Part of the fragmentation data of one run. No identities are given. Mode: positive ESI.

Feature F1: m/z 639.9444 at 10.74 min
<pre>
133.0853,0.89
144.0759,0.92
166.0874,0.60
177.1120,0.55
188.0992,0.38
221.1379,0.35
283.2631,0.38
311.2932,1.00
377.2149,0.32
421.2422,0.38
</pre>

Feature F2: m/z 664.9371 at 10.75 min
<pre>
144.0790,0.02
166.0880,0.02
283.2636,0.04
309.2797,0.04
311.2944,1.00
312.2968,0.20
339.3205,0.02
661.4804,0.05
662.4857,0.03
664.9373,0.40
</pre>

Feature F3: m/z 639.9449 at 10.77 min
<pre>
133.0869,0.66
144.0769,0.40
166.0887,0.57
177.1125,0.96
210.1165,0.37
221.1373,0.44
283.2623,0.85
311.2947,1.00
377.2123,0.53
499.3555,0.37
</pre>

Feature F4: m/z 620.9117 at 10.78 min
<pre>
133.0859,0.06
144.0781,0.04
166.0878,0.03
177.1120,0.04
283.2609,0.03
377.2132,0.04
609.0941,0.03
617.4554,0.05
618.4601,0.04
620.9105,1.00
</pre>

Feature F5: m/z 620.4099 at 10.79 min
<pre>
133.0861,0.03
144.0755,0.04
166.0900,0.03
177.1114,0.04
221.1386,0.02
283.2631,0.02
613.3293,0.02
617.4511,0.04
618.4561,0.02
620.4100,1.00
</pre>

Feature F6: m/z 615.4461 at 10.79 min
<pre>
133.0854,0.08
144.0761,0.05
166.0888,0.07
177.1131,0.10
221.1392,0.04
311.2888,0.03
329.2408,0.08
330.2482,0.06
377.2183,0.04
615.4436,1.00
</pre>

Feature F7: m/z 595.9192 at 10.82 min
<pre>
133.0851,0.79
144.0754,0.44
166.0883,0.49
177.1125,1.00
221.1391,0.35
311.2961,0.28
375.1954,0.19
377.2110,0.26
419.2272,0.20
421.2435,0.25
</pre>

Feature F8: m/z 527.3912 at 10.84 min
<pre>
527.3907,1.00
</pre>

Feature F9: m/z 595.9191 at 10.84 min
<pre>
124.0830,0.48
133.0862,1.00
144.0769,0.87
166.0876,0.58
177.1116,0.63
221.1377,0.88
421.2366,0.39
</pre>

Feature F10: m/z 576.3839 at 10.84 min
<pre>
133.0862,0.02
144.0772,0.06
166.0889,0.03
177.1113,0.05
221.1385,0.04
333.1882,0.02
421.2422,0.03
537.3074,0.02
569.3159,0.04
576.3838,1.00
</pre>

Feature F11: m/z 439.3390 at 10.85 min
<pre>
438.5011,0.05
439.3397,1.00
</pre>

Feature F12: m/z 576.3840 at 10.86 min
<pre>
133.0847,0.05
144.0775,0.02
166.0896,0.03
177.1116,0.05
333.1865,0.02
377.2097,0.02
421.2377,0.03
569.3184,0.02
574.4319,0.03
576.3828,1.00
</pre>

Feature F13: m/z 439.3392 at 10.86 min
<pre>
438.5017,0.06
439.3399,1.00
</pre>

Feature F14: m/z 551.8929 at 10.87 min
<pre>
133.0870,1.00
144.0766,0.76
166.0896,0.63
177.1135,0.73
188.1011,0.45
221.1391,0.30
333.1859,0.31
377.2160,0.41
419.2298,0.28
421.2391,0.70
</pre>

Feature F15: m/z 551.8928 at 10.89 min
<pre>
133.0853,1.00
144.0763,0.60
166.0881,0.62
177.1124,0.73
188.1028,0.30
221.1394,0.46
333.1889,0.34
377.2130,0.73
421.2398,0.47
525.2839,0.42
</pre>

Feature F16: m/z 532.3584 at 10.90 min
<pre>
144.0744,0.05
166.0906,0.04
177.1122,0.05
333.1886,0.03
525.2881,0.05
529.4029,0.03
532.3567,1.00
</pre>

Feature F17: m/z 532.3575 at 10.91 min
<pre>
133.0854,0.05
144.0770,0.05
166.0888,0.03
177.1134,0.04
221.1372,0.03
333.1875,0.03
377.2148,0.03
421.2396,0.03
525.2880,0.04
532.3574,1.00
</pre>

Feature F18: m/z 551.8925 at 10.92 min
<pre>
133.0864,1.00
144.0749,0.50
166.0886,0.60
177.1110,0.89
525.2982,0.62
</pre>

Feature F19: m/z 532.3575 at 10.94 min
<pre>
133.0868,0.04
144.0760,0.03
166.0881,0.03
177.1128,0.06
221.1400,0.02
377.2173,0.03
395.2200,0.02
525.2924,0.04
530.4081,0.05
532.3572,1.00
</pre>

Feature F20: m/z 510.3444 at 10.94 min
<pre>
133.0853,0.03
144.0767,0.05
177.1117,0.03
188.1029,0.02
333.1855,0.03
377.2145,0.03
421.2375,0.02
481.2635,0.02
500.3585,0.02
510.3434,1.00
</pre>

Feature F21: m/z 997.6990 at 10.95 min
<pre>
133.0877,0.04
177.1117,0.03
993.7466,0.03
994.7448,0.03
997.6984,1.00
</pre>

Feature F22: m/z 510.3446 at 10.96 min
<pre>
133.0860,0.06
144.0758,0.06
166.0894,0.05
177.1111,0.05
188.1012,0.02
199.0969,0.02
333.1888,0.02
377.2118,0.03
481.2577,0.04
510.3441,1.00
</pre>

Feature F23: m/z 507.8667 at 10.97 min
<pre>
133.0863,0.59
144.0755,0.79
166.0897,0.34
177.1121,1.00
221.1375,0.35
375.1934,0.29
377.2141,0.61
419.2285,0.34
421.2461,0.32
481.2585,0.58
</pre>

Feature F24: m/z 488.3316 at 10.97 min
<pre>
133.0850,0.04
144.0767,0.09
166.0909,0.04
177.1098,0.05
188.1039,0.04
221.1373,0.04
481.2567,0.06
485.3795,0.04
486.3832,0.03
488.3311,1.00
</pre>

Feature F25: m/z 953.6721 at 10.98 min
<pre>
133.0841,0.05
177.1122,0.02
953.6735,1.00
</pre>

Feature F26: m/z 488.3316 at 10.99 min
<pre>
133.0853,0.07
144.0774,0.11
166.0885,0.03
177.1135,0.06
333.1909,0.03
437.2299,0.03
481.2632,0.06
485.3787,0.02
486.3837,0.03
488.3312,1.00
</pre>

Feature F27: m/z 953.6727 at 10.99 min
<pre>
133.0853,0.02
949.7173,0.01
950.7092,0.02
953.6738,1.00
</pre>

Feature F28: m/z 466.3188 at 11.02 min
<pre>
133.0845,0.07
466.3173,1.00
</pre>

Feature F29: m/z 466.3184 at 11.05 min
<pre>
466.3188,1.00
</pre>

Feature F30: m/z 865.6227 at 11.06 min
<pre>
133.0855,0.01
865.6232,1.00
</pre>

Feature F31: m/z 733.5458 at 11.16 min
<pre>
733.5461,1.00
</pre>

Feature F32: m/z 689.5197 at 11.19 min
<pre>
687.5022,0.01
689.5204,1.00
</pre>

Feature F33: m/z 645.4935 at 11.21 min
<pre>
645.4947,1.00
</pre>

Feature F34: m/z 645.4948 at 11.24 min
<pre>
643.4752,0.01
645.4955,1.00
</pre>

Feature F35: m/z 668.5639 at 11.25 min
<pre>
133.0856,0.08
283.2622,0.06
311.2946,1.00
312.2973,0.30
601.4638,0.18
602.4631,0.08
665.4901,0.05
665.5708,0.06
666.6372,0.28
668.5632,0.09
</pre>

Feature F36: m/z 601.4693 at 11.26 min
<pre>
601.3721,0.01
601.4696,1.00
601.9226,0.01
</pre>

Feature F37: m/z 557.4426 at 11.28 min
<pre>
557.3686,0.01
557.4427,1.00
</pre>

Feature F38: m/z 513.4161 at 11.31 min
<pre>
513.4159,1.00
</pre>

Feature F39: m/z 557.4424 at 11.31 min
<pre>
557.4421,1.00
</pre>

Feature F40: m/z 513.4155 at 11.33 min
<pre>
513.3465,0.01
513.4157,1.00
</pre>

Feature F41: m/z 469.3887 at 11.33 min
<pre>
469.3891,1.00
</pre>

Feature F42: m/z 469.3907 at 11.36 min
<pre>
469.3895,1.00
</pre>

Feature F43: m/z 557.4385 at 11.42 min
<pre>
555.4219,0.23
557.4387,1.00
</pre>

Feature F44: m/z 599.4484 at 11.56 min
<pre>
177.1121,0.03
283.2666,0.02
597.4319,0.15
599.4482,1.00
</pre>

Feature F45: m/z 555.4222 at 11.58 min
<pre>
250.2524,0.03
555.4218,1.00
</pre>

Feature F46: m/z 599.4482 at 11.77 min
<pre>
269.2432,0.04
284.2675,0.04
596.4524,0.09
597.4473,0.07
599.4469,1.00
</pre>

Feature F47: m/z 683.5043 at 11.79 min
<pre>
311.2948,0.10
325.3131,0.05
681.5592,0.14
683.5058,1.00
</pre>

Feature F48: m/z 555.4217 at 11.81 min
<pre>
124.0887,0.04
553.4280,0.04
555.4211,1.00
</pre>

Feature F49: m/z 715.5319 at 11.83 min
<pre>
227.2012,0.04
715.5320,1.00
</pre>

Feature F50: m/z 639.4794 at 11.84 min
<pre>
236.2324,0.02
283.2634,0.11
308.2930,0.02
309.2814,0.02
311.2935,0.07
637.5335,0.07
639.4799,1.00
</pre>

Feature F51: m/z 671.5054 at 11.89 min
<pre>
227.2059,0.04
229.2065,0.02
283.2627,0.03
307.2605,0.03
311.2951,0.05
312.2943,0.03
669.4606,0.05
669.9701,0.03
671.5059,1.00
</pre>

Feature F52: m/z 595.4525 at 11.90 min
<pre>
269.2432,0.04
283.2611,0.04
593.5039,0.06
595.4534,1.00
</pre>

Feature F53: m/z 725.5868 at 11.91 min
<pre>
284.2671,0.05
723.4583,0.05
725.5876,1.00
</pre>

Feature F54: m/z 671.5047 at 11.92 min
<pre>
227.2043,0.04
228.2037,0.04
283.2620,0.05
307.2611,0.04
311.2923,0.07
668.6338,0.04
669.4672,0.04
671.5045,1.00
</pre>

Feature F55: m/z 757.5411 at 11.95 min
<pre>
227.1947,0.04
228.2011,0.08
757.5420,1.00
</pre>

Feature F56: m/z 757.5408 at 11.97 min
<pre>
221.1376,0.04
227.2039,0.04
228.2030,0.05
757.5405,1.00
</pre>

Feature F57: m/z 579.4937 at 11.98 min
<pre>
326.3043,0.06
576.4914,0.04
577.4999,0.05
579.4927,1.00
</pre>

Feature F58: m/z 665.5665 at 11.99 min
<pre>
171.1418,0.06
283.2616,0.28
284.2664,0.07
309.2784,0.16
310.2808,0.08
311.2928,0.89
312.2961,0.16
663.5226,0.23
665.5670,1.00
</pre>

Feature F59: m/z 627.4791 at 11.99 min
<pre>
326.3015,0.03
352.3209,0.03
625.4637,0.02
625.5133,0.03
627.4793,1.00
</pre>

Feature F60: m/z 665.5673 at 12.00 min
<pre>
171.1397,0.05
227.1961,0.05
283.2619,0.20
284.2681,0.05
309.2781,0.19
311.2935,0.80
312.2971,0.19
663.5165,0.34
665.5677,1.00
</pre>

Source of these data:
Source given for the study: Homo sapiens
Acquired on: maXis
This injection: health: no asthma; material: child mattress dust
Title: Mattress Dust
Keywords: asthma
MassIVE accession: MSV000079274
